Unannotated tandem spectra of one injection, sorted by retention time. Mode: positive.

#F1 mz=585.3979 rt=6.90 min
[87.042, 8]
[133.086, 11]
[227.199, 265]
[228.203, 53]
[307.259, 12]
[558.018, 14]
[582.342, 26]
[582.843, 6]
[583.339, 8]
[585.397, 999]

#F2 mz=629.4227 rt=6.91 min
[133.085, 11]
[177.109, 7]
[218.098, 9]
[227.200, 179]
[228.202, 19]
[481.260, 6]
[563.348, 10]
[626.369, 23]
[626.873, 12]
[629.420, 999]

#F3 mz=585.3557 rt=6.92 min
[89.059, 16]
[133.084, 16]
[227.199, 238]
[228.203, 40]
[333.187, 8]
[558.018, 10]
[582.347, 24]
[582.846, 14]
[583.350, 8]
[585.353, 999]

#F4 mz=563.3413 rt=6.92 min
[89.058, 12]
[133.084, 16]
[177.112, 6]
[227.199, 245]
[228.203, 52]
[307.260, 16]
[560.332, 25]
[560.834, 20]
[561.340, 11]
[563.340, 999]

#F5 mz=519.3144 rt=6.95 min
[89.059, 14]
[133.085, 14]
[196.084, 9]
[227.199, 293]
[228.203, 46]
[307.261, 8]
[516.304, 25]
[516.809, 15]
[517.308, 8]
[519.313, 999]

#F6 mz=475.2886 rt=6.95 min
[89.059, 27]
[133.085, 25]
[174.071, 20]
[196.085, 18]
[218.096, 11]
[227.199, 597]
[228.203, 101]
[472.278, 43]
[472.779, 36]
[475.287, 999]

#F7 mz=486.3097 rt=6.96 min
[89.058, 28]
[95.085, 26]
[133.084, 30]
[227.199, 999]
[228.203, 173]
[229.205, 25]
[333.186, 38]
[377.217, 28]
[453.274, 21]
[461.257, 21]

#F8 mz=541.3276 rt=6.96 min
[207.051, 43]
[227.199, 325]
[233.069, 61]
[251.080, 37]
[453.273, 35]
[461.263, 69]
[475.290, 75]
[475.793, 43]
[483.269, 51]
[541.327, 999]

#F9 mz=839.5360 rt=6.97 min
[227.199, 12]
[228.203, 7]
[839.536, 999]

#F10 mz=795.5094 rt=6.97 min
[227.199, 8]
[228.203, 6]
[795.509, 999]

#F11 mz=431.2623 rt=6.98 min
[89.058, 58]
[161.063, 57]
[174.072, 84]
[196.084, 89]
[218.097, 64]
[227.199, 999]
[228.202, 165]
[428.253, 104]
[428.755, 89]
[431.260, 171]

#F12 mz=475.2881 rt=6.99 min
[89.059, 103]
[189.042, 53]
[227.200, 999]
[228.205, 119]
[229.207, 52]
[233.066, 84]
[472.279, 91]
[472.779, 112]
[473.349, 88]
[475.287, 596]

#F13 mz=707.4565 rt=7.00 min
[227.199, 6]
[707.457, 999]

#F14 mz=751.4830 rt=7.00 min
[227.199, 6]
[751.483, 999]

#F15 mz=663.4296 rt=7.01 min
[227.199, 6]
[663.430, 999]

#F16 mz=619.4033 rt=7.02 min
[419.225, 7]
[619.404, 999]

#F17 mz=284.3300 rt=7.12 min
[228.232, 119]
[284.330, 999]

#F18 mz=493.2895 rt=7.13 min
[105.032, 77]
[120.964, 129]
[137.131, 51]
[171.098, 231]
[251.064, 999]
[252.066, 94]
[363.190, 269]
[364.188, 54]
[381.162, 106]
[493.288, 208]

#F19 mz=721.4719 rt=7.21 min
[307.261, 100]
[308.266, 61]
[719.496, 52]
[721.469, 999]

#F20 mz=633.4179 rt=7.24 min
[133.083, 13]
[335.304, 12]
[437.173, 12]
[631.437, 17]
[633.418, 999]

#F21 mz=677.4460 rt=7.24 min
[307.262, 67]
[308.273, 62]
[674.440, 54]
[675.410, 77]
[677.447, 999]

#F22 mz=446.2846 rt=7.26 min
[82.945, 91]
[133.081, 91]
[443.288, 108]
[446.286, 999]

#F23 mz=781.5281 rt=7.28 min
[133.083, 9]
[738.097, 6]
[738.432, 7]
[781.529, 999]

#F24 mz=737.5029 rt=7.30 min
[303.231, 6]
[694.422, 6]
[737.502, 999]

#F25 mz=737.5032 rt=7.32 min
[133.081, 13]
[276.226, 13]
[303.228, 15]
[304.241, 13]
[307.257, 13]
[679.733, 14]
[694.413, 25]
[723.419, 15]
[735.471, 15]
[737.502, 999]

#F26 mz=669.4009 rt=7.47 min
[133.085, 60]
[227.199, 116]
[307.262, 107]
[613.345, 45]
[625.704, 64]
[654.718, 49]
[669.399, 999]

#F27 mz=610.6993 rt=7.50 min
[133.086, 98]
[149.049, 43]
[177.112, 55]
[227.197, 63]
[307.263, 137]
[607.388, 131]
[607.882, 118]
[608.694, 49]
[609.025, 46]
[610.694, 999]

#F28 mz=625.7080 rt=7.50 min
[393.971, 54]
[475.996, 52]
[477.990, 74]
[540.008, 172]
[541.010, 87]
[558.017, 49]
[622.030, 900]
[623.033, 999]
[624.036, 187]
[625.706, 161]

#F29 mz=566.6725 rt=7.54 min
[263.236, 41]
[307.266, 102]
[437.238, 51]
[525.290, 41]
[563.358, 469]
[563.864, 504]
[564.365, 214]
[564.662, 79]
[564.859, 51]
[566.672, 999]

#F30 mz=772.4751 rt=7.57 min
[89.060, 21]
[133.085, 60]
[177.110, 25]
[302.247, 63]
[307.263, 122]
[308.267, 28]
[706.438, 17]
[706.932, 17]
[769.464, 22]
[772.472, 999]

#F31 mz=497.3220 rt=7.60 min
[103.076, 17]
[133.087, 21]
[227.198, 23]
[377.218, 14]
[494.312, 40]
[494.817, 12]
[495.276, 12]
[497.321, 999]

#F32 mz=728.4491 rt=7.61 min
[89.058, 15]
[109.099, 18]
[133.085, 51]
[177.111, 17]
[307.264, 145]
[308.267, 48]
[662.405, 22]
[725.432, 25]
[725.945, 20]
[728.448, 999]

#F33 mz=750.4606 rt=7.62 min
[89.061, 53]
[133.085, 39]
[307.264, 154]
[308.267, 46]
[684.424, 42]
[684.917, 35]
[685.423, 28]
[706.430, 29]
[747.464, 29]
[750.461, 999]

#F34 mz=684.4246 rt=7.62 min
[89.059, 39]
[95.087, 19]
[133.087, 42]
[137.131, 20]
[177.111, 22]
[307.266, 155]
[308.265, 43]
[681.410, 56]
[681.912, 23]
[684.422, 999]

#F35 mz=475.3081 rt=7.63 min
[80.948, 16]
[103.074, 37]
[147.102, 22]
[151.082, 16]
[472.300, 43]
[473.297, 38]
[473.342, 23]
[473.793, 16]
[475.309, 999]

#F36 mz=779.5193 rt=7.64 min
[133.086, 12]
[177.111, 6]
[255.230, 8]
[305.250, 23]
[307.261, 7]
[507.275, 5]
[750.467, 11]
[750.956, 11]
[776.525, 15]
[779.519, 999]

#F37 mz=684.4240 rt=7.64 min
[133.085, 70]
[255.232, 332]
[256.235, 70]
[307.271, 71]
[507.272, 169]
[508.282, 60]
[596.372, 34]
[618.878, 38]
[681.912, 31]
[684.418, 999]

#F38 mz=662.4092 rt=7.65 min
[133.085, 56]
[177.112, 22]
[307.263, 118]
[507.258, 29]
[662.406, 999]

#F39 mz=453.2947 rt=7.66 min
[103.074, 52]
[147.102, 37]
[450.283, 28]
[450.786, 30]
[453.294, 999]

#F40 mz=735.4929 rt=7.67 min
[133.086, 27]
[305.248, 97]
[306.242, 28]
[307.263, 62]
[308.273, 27]
[706.433, 53]
[706.929, 56]
[732.450, 31]
[732.505, 29]
[735.493, 999]

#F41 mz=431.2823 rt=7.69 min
[373.235, 94]
[429.319, 141]
[431.280, 999]

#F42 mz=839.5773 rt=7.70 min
[283.260, 10]
[772.968, 10]
[836.498, 8]
[839.577, 999]

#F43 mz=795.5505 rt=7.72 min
[795.550, 999]

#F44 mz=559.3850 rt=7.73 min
[555.402, 7]
[556.393, 104]
[557.396, 30]
[559.385, 999]

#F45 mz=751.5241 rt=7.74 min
[751.524, 999]

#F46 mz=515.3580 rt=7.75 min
[256.265, 14]
[283.262, 16]
[287.150, 10]
[335.253, 9]
[512.367, 171]
[512.505, 10]
[513.371, 69]
[513.518, 10]
[515.358, 999]

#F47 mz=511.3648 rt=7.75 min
[80.948, 29]
[81.069, 16]
[125.095, 21]
[255.236, 67]
[256.256, 34]
[283.259, 29]
[287.062, 27]
[511.363, 999]

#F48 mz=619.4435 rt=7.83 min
[331.957, 8]
[393.972, 16]
[413.978, 10]
[415.974, 10]
[455.990, 19]
[475.997, 19]
[477.991, 34]
[540.010, 92]
[558.020, 31]
[619.443, 999]

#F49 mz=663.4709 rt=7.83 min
[81.069, 14]
[133.086, 18]
[281.243, 21]
[283.264, 31]
[307.262, 33]
[629.901, 16]
[663.470, 999]

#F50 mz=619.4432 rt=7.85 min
[331.955, 37]
[393.972, 70]
[413.979, 43]
[415.974, 48]
[455.988, 61]
[475.996, 74]
[477.993, 135]
[540.009, 369]
[558.020, 108]
[619.444, 999]

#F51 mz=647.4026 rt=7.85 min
[89.059, 7]
[132.989, 7]
[133.088, 12]
[305.252, 16]
[307.266, 56]
[308.266, 26]
[354.080, 8]
[519.269, 15]
[603.382, 9]
[647.401, 999]

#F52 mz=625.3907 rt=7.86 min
[393.971, 31]
[415.972, 23]
[455.991, 27]
[475.995, 33]
[477.992, 44]
[540.008, 126]
[558.020, 37]
[622.032, 999]
[623.035, 252]
[625.389, 390]

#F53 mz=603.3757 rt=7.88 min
[133.086, 10]
[177.111, 6]
[278.250, 5]
[307.264, 37]
[308.267, 7]
[346.161, 7]
[347.164, 5]
[603.376, 999]

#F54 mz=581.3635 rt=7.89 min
[95.085, 8]
[133.084, 8]
[177.111, 5]
[307.265, 36]
[308.267, 12]
[328.266, 5]
[578.353, 6]
[581.362, 999]

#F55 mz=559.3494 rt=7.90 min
[81.069, 7]
[89.060, 6]
[95.085, 11]
[133.084, 5]
[177.112, 7]
[256.263, 7]
[307.264, 50]
[308.268, 9]
[556.337, 7]
[559.349, 999]

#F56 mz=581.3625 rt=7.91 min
[95.085, 10]
[135.118, 11]
[233.074, 7]
[307.265, 39]
[308.271, 8]
[328.261, 11]
[515.321, 9]
[558.011, 9]
[578.364, 8]
[581.362, 999]

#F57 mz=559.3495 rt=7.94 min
[123.116, 18]
[284.293, 18]
[307.266, 50]
[308.267, 19]
[348.180, 18]
[559.347, 999]

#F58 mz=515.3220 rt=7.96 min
[83.083, 8]
[95.084, 10]
[107.088, 10]
[133.083, 8]
[256.262, 7]
[307.265, 35]
[308.267, 7]
[512.306, 8]
[512.500, 13]
[515.321, 999]

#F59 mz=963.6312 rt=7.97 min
[307.264, 15]
[308.267, 14]
[963.631, 999]

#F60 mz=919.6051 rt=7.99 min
[307.263, 8]
[308.267, 7]
[919.604, 999]

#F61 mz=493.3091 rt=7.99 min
[307.259, 72]
[308.274, 68]
[493.307, 999]

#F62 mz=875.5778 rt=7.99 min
[308.267, 5]
[875.577, 999]

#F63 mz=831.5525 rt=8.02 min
[831.552, 999]

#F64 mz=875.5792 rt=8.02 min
[282.280, 11]
[307.266, 9]
[309.240, 12]
[309.741, 13]
[339.208, 10]
[449.879, 8]
[450.879, 15]
[451.379, 8]
[451.875, 12]
[875.580, 999]

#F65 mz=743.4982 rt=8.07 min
[743.499, 999]

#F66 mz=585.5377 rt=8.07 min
[304.262, 999]
[305.267, 179]
[306.265, 22]
[558.022, 42]

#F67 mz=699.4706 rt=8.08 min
[699.470, 999]

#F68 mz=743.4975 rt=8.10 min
[307.263, 12]
[309.282, 11]
[741.484, 11]
[743.497, 999]

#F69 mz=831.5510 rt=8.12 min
[831.551, 999]

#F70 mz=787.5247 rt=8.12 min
[787.524, 999]

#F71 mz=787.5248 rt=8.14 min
[787.390, 5]
[787.524, 999]

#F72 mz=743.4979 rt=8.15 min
[743.497, 999]

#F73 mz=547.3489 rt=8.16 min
[109.101, 34]
[270.280, 105]
[271.283, 14]
[282.282, 23]
[283.264, 119]
[284.265, 19]
[307.263, 88]
[308.265, 21]
[545.401, 22]
[547.347, 999]

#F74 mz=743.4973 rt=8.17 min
[743.497, 999]

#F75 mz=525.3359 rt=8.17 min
[283.265, 68]
[284.266, 29]
[523.364, 999]
[525.336, 640]

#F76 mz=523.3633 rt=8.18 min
[89.059, 16]
[111.116, 16]
[283.264, 106]
[284.264, 15]
[523.363, 999]

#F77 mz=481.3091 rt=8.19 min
[83.086, 6]
[89.060, 16]
[133.084, 11]
[152.058, 6]
[189.041, 9]
[233.083, 6]
[283.264, 207]
[284.267, 63]
[479.337, 333]
[481.309, 999]

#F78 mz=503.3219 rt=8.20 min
[80.948, 29]
[283.263, 87]
[284.269, 40]
[501.376, 30]
[503.321, 999]

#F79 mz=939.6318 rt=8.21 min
[283.263, 20]
[284.266, 18]
[939.632, 999]

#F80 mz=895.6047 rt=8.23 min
[283.263, 12]
[284.265, 10]
[895.604, 999]

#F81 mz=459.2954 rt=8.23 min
[200.199, 165]
[283.262, 284]
[457.353, 184]
[459.296, 999]

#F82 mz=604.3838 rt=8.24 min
[89.058, 29]
[144.074, 19]
[177.109, 26]
[307.265, 180]
[308.266, 25]
[309.279, 153]
[310.282, 38]
[311.294, 50]
[604.383, 999]

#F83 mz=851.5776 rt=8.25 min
[283.263, 9]
[284.266, 8]
[851.576, 999]

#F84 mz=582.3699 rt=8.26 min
[133.083, 14]
[283.266, 12]
[309.279, 121]
[310.282, 42]
[311.300, 24]
[523.357, 12]
[538.340, 17]
[558.023, 13]
[582.369, 999]

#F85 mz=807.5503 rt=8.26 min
[283.264, 8]
[284.267, 8]
[807.550, 999]

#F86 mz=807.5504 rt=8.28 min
[283.263, 12]
[284.267, 8]
[538.333, 6]
[807.551, 999]

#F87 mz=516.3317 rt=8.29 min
[89.058, 6]
[95.086, 9]
[133.087, 9]
[149.132, 5]
[309.279, 140]
[310.283, 29]
[311.288, 5]
[516.329, 999]

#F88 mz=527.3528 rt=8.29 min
[109.100, 102]
[121.098, 87]
[133.085, 84]
[144.076, 77]
[309.279, 999]
[310.284, 314]
[494.311, 83]
[524.362, 117]
[525.329, 95]
[525.372, 75]

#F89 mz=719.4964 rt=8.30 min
[283.264, 5]
[284.268, 7]
[719.497, 999]

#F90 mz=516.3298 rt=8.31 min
[83.087, 7]
[95.085, 5]
[121.100, 8]
[149.131, 6]
[284.262, 7]
[309.280, 124]
[310.281, 26]
[393.210, 12]
[513.340, 7]
[516.329, 999]

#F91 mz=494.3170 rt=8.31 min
[83.084, 5]
[89.059, 11]
[107.084, 7]
[135.113, 6]
[218.100, 5]
[309.280, 146]
[310.283, 36]
[491.311, 7]
[491.807, 8]
[494.315, 999]

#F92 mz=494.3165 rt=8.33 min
[133.085, 21]
[309.280, 129]
[310.280, 20]
[491.300, 23]
[494.315, 999]

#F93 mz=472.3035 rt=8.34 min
[145.018, 25]
[227.105, 23]
[309.279, 169]
[310.288, 51]
[469.304, 35]
[469.795, 25]
[472.302, 999]

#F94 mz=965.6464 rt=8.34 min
[199.133, 18]
[309.282, 30]
[833.568, 70]
[877.591, 92]
[878.601, 48]
[879.602, 44]
[893.570, 19]
[965.646, 999]

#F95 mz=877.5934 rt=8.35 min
[309.280, 9]
[310.284, 8]
[877.593, 999]

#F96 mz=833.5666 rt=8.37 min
[309.281, 6]
[310.284, 7]
[833.567, 999]

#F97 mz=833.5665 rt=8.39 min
[309.280, 8]
[310.284, 9]
[833.566, 999]

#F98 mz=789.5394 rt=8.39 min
[309.280, 8]
[310.282, 8]
[789.539, 999]

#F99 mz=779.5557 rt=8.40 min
[89.059, 19]
[133.085, 37]
[177.112, 14]
[307.264, 14]
[309.280, 402]
[310.284, 28]
[353.308, 7]
[779.555, 999]

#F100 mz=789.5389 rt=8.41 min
[309.279, 7]
[310.284, 9]
[789.539, 999]

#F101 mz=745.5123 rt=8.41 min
[745.512, 999]

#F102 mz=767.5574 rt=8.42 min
[89.058, 32]
[133.084, 88]
[307.265, 67]
[309.279, 999]
[310.283, 222]
[701.478, 40]
[702.513, 24]
[764.511, 32]
[765.486, 61]
[765.986, 48]

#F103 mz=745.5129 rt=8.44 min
[307.261, 7]
[745.513, 999]

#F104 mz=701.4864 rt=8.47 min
[307.265, 8]
[309.278, 8]
[310.281, 6]
[701.486, 999]

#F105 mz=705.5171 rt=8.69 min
[393.297, 36]
[615.411, 33]
[651.404, 37]
[703.457, 28]
[705.518, 999]

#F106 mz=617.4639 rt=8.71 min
[331.956, 23]
[393.972, 46]
[413.979, 39]
[415.975, 26]
[455.987, 40]
[475.995, 65]
[477.992, 89]
[540.010, 242]
[558.019, 67]
[617.464, 999]

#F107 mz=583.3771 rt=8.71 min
[242.845, 13]
[311.291, 65]
[558.020, 31]
[581.389, 12]
[583.379, 999]

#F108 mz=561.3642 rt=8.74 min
[284.826, 22]
[311.296, 110]
[559.128, 73]
[559.383, 22]
[559.521, 30]
[561.363, 999]

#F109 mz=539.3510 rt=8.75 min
[80.948, 8]
[184.891, 10]
[256.265, 32]
[282.280, 32]
[283.266, 17]
[284.264, 13]
[284.298, 20]
[311.295, 116]
[312.300, 22]
[539.350, 999]

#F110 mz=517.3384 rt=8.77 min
[137.131, 8]
[184.888, 15]
[311.294, 119]
[312.300, 25]
[515.372, 18]
[517.337, 999]

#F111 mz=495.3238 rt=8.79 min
[311.297, 148]
[312.300, 28]
[493.327, 24]
[495.324, 999]

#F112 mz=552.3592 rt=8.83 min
[184.888, 49]
[337.309, 38]
[550.633, 240]
[552.357, 999]

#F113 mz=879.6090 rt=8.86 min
[796.532, 20]
[877.608, 17]
[879.608, 999]

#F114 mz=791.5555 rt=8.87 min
[311.295, 5]
[312.301, 7]
[789.538, 34]
[791.555, 999]

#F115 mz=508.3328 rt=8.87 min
[227.200, 53]
[256.265, 95]
[283.261, 144]
[508.331, 999]

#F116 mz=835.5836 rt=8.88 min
[89.059, 35]
[307.267, 57]
[342.772, 27]
[833.563, 23]
[835.581, 999]

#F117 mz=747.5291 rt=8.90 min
[745.511, 5]
[747.529, 999]

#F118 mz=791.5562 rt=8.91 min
[284.815, 34]
[307.266, 26]
[789.538, 148]
[791.556, 999]

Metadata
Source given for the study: Marine Sediment
Instrument: impact
This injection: material: marine reef sediment; method: C18 RP-UHPLC, positive mode, Bruker maXis Impact; extract: 50% methanol
Study: SEED Sediment Samples Dec 2018
Tags: Marine Sediment, Reef, Soil
Accession: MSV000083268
